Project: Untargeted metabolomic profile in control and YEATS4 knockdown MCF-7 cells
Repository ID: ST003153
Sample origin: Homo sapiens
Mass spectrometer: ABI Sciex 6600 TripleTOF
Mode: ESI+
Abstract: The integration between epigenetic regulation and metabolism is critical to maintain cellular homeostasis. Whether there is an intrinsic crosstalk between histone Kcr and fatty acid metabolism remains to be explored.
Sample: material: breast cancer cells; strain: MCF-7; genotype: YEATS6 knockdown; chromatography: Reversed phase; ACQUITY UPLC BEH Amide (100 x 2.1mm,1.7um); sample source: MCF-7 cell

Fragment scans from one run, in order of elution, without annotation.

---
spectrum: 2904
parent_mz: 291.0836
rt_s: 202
mz: [159.032,137.049]
relInt: [100,29]

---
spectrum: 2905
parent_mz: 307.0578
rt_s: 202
mz: [307.056,289.705,225.019,197.122,195.835,188.819,183.009,175.004,163.047,159.034,106.846,98.980,98.065,43.000]
relInt: [8,4,20,3,3,4,4,34,4,100,4,4,4,3]

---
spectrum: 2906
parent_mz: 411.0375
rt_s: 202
mz: [305.944,243.041,237.993,225.013,219.047,209.767,206.044,182.075,177.010,175.007,159.025,142.076,139.939,94.121]
relInt: [25,25,100,25,75,25,25,25,25,25,25,25,25,25]

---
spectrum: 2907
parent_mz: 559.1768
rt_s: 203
mz: [291.082,159.032]
relInt: [100,33]

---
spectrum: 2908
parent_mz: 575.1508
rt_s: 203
mz: [307.056,291.082,175.007,159.032]
relInt: [100,79,6,13]

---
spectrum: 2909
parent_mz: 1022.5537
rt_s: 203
mz: [963.196,307.058,291.082,265.978,261.873,261.003,245.259,210.945,209.199,205.182,203.801,179.846,177.938,177.141]
relInt: [10,100,5,5,5,5,5,5,5,5,5,5,5,5]

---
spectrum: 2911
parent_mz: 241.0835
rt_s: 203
mz: [195.075,154.046,141.018,118.068,98.978,54.987]
relInt: [2,16,3,4,100,5]

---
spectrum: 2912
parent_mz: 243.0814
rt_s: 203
mz: [156.043,154.051,143.007,118.069,100.974,98.978,97.062,91.053,71.063,59.063,56.983,54.985,48.972,43.018]
relInt: [67,10,16,16,21,100,5,5,5,5,5,5,5,5]

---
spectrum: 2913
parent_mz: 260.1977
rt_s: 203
mz: [85.032,60.082]
relInt: [100,4]

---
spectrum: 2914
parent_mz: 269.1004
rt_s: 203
mz: [137.051]
relInt: [100]

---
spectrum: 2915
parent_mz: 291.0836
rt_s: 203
mz: [159.034,137.049]
relInt: [100,28]

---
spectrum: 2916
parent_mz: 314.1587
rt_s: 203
mz: [159.032,137.051]
relInt: [3,100]
